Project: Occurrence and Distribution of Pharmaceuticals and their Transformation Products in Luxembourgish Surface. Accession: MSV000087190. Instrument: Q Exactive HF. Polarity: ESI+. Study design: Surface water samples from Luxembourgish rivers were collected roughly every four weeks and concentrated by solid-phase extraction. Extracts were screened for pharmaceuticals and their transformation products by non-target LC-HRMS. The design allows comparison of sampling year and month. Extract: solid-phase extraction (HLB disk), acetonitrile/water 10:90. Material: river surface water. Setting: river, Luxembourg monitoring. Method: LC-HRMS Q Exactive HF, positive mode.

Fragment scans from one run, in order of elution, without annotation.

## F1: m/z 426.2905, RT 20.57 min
426.2913;100
366.1970;12
282.1402;3
281.1357;2
358.1507;2
89.0600;2
365.1948;2
357.1452;1
143.8769;1
233.7334;1
286.8058;1
100.8925;1
304.9222;1
71.9841;1

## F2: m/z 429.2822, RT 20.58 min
429.2831;100
387.2344;5
317.0318;2
208.9265;2

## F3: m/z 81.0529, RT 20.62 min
81.0529;100
65.9937;34
63.0067;11
64.0145;3
79.0544;2
64.9858;1

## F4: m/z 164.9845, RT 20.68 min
119.0191;100
133.0348;33
137.0297;29
101.0085;16
105.0034;13
151.0453;11
104.9636;10
86.9929;7
68.9823;4
123.0140;3
122.9741;3
132.9780;2
118.9799;2
147.0808;2
90.9480;2
150.9688;2

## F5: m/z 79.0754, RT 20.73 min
63.9979;100
61.0108;34
62.0187;8
62.9901;4

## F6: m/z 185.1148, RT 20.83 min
185.1151;100
139.0423;13
157.1014;9
143.0854;6
89.9431;5
151.0965;4
125.0601;4

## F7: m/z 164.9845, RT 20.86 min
119.0191;100
133.0348;37
137.0297;27
105.0035;13
101.0084;13
151.0454;10
104.9635;8
68.9823;5
86.9929;4
109.1014;3
123.0141;3
123.0803;2
90.9476;2

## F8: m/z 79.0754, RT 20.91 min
63.9979;100
61.0108;35
62.0187;8
62.9901;4

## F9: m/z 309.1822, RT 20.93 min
309.1823;100
90.9768;23
196.0829;4
209.2601;4
57.0701;3
150.0960;3
82.1159;3
78.9135;3
198.0108;3
303.1411;3
78.9160;3

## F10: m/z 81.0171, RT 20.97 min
81.0172;100
65.9937;64
63.0067;23
64.0145;5
79.0543;3
64.9860;2
54.0423;1

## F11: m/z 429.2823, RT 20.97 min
429.2828;100
387.2346;5
207.0919;2
359.0290;2
317.0342;1
167.0558;1
91.0576;1
377.3403;1
381.1052;1
284.9620;1

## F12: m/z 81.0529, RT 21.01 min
81.0530;100
65.9937;29
63.0067;9
64.0145;2
79.0543;2
64.9860;1
54.0422;1
